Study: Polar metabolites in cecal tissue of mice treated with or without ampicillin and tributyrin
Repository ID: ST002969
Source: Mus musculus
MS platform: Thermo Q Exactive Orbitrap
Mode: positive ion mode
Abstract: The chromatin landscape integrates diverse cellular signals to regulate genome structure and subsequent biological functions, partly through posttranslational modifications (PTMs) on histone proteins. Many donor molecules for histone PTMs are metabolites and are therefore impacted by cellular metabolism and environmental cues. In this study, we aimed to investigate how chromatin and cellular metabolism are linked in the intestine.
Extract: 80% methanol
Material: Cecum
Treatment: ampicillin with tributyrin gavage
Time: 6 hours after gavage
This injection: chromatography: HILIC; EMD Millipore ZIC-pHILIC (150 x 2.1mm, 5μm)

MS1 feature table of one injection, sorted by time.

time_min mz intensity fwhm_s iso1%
14.86 87.044 6.2e4 15 -
14.86 351.662 6.0e4 15 -
14.86 532.088 5.3e4 11 17
14.89 251.070 3.7e5 13 -
14.89 298.097 1.7e5 36 -
14.89 180.086 1.7e5 45 -
14.89 250.093 1.3e5 23 -
14.89 343.124 1.0e5 19 -
14.89 144.066 1.0e5 34 -
14.89 177.039 1.0e5 13 -
14.89 166.086 9.4e4 51 -
14.89 191.111 9.1e4 51 -
14.89 137.065 7.5e4 36 -
14.89 101.107 6.5e4 45 -
14.89 276.167 6.5e4 11 -
14.89 247.165 5.8e4 7 -
14.89 147.092 5.8e4 32 -
14.89 317.096 5.5e4 11 -
14.90 443.135 1.8e5 23 15
14.90 523.147 1.7e5 11 19
14.92 192.050 1.7e5 15 -
14.92 286.113 1.4e5 15 -
14.92 101.115 1.2e5 55 -
14.92 318.177 7.9e4 9 -
14.92 205.118 6.1e4 11 -
14.92 241.129 5.2e4 8 -
14.92 115.063 5.2e4 19 -
14.92 207.159 5.0e4 8 -
14.93 655.154 1.7e5 11 24
14.93 450.178 1.2e5 13 19
14.93 724.244 9.7e4 11 30
14.93 677.137 6.0e4 11 27
14.93 483.187 5.0e4 11 17
14.95 204.087 1.8e5 17 -
14.95 175.083 6.8e4 15 -
14.96 503.187 9.4e4 15 -
14.99 205.082 6.5e5 13 -
14.99 206.048 1.1e5 10 -
14.99 113.034 1.1e5 49 -
14.99 60.056 7.4e4 23 -
14.99 448.122 6.2e4 17 19
14.99 659.138 5.8e4 13 24
15.02 88.112 6.3e5 118 -
15.02 76.021 3.8e5 15 -
15.02 233.059 3.0e5 13 -
15.02 292.156 2.7e5 23 -
15.02 219.098 2.0e5 13 -
15.02 162.021 2.0e5 13 -
15.02 276.119 1.7e5 11 -
15.02 425.044 1.6e5 19 -
15.02 76.020 1.5e5 17 -
15.02 228.196 1.3e5 23 -
15.02 256.165 8.6e4 28 -
15.02 118.122 7.7e4 55 -
15.02 150.058 6.5e4 23 -
15.02 291.160 6.1e4 13 -
15.02 149.074 5.8e4 15 -
15.02 110.060 5.4e4 53 -
15.02 637.158 3.0e5 15 24
15.02 653.126 1.2e5 15 30
15.02 501.169 5.4e4 19 23
15.05 370.134 1.3e5 17 -
15.05 240.170 9.0e4 10 -
15.05 100.021 8.6e4 11 -
15.05 58.558 6.9e4 8 -
15.05 132.065 6.1e4 13 -
15.05 116.016 5.6e4 10 -
15.06 748.298 5.5e4 17 27
15.08 58.065 6.9e5 8 -
15.08 155.107 1.4e5 25 -
15.09 812.260 1.8e5 21 34
15.09 798.241 5.3e4 12 44
15.11 188.128 1.4e5 65 -
15.12 513.140 4.2e5 15 18
15.12 561.197 1.7e5 17 26
15.12 531.137 1.4e5 17 19
15.14 86.096 5.2e5 38 -
15.14 71.073 1.1e5 10 -
15.14 98.060 7.2e4 25 -
15.14 116.107 6.1e4 55 -
15.15 595.159 4.5e5 17 22
15.15 617.141 1.2e5 17 23
15.15 529.114 1.1e5 15 18
15.15 778.225 7.3e4 13 36
15.15 482.198 5.5e4 17 24
15.15 717.705 5.3e4 23 -
15.18 124.999 3.4e5 19 -
15.18 259.092 2.5e5 13 -
15.18 98.984 2.5e5 13 -
15.18 265.112 1.0e5 23 -
15.18 163.060 1.0e5 15 -
15.18 270.064 7.7e4 17 -
15.18 474.173 6.2e4 15 22
15.18 446.152 5.2e4 21 18
15.21 206.055 6.3e5 30 -
15.21 360.150 3.9e5 32 -
15.21 395.161 2.6e5 19 -
15.21 58.064 2.3e5 25 -
15.21 92.070 8.9e4 25 -
15.22 493.123 2.8e5 15 15
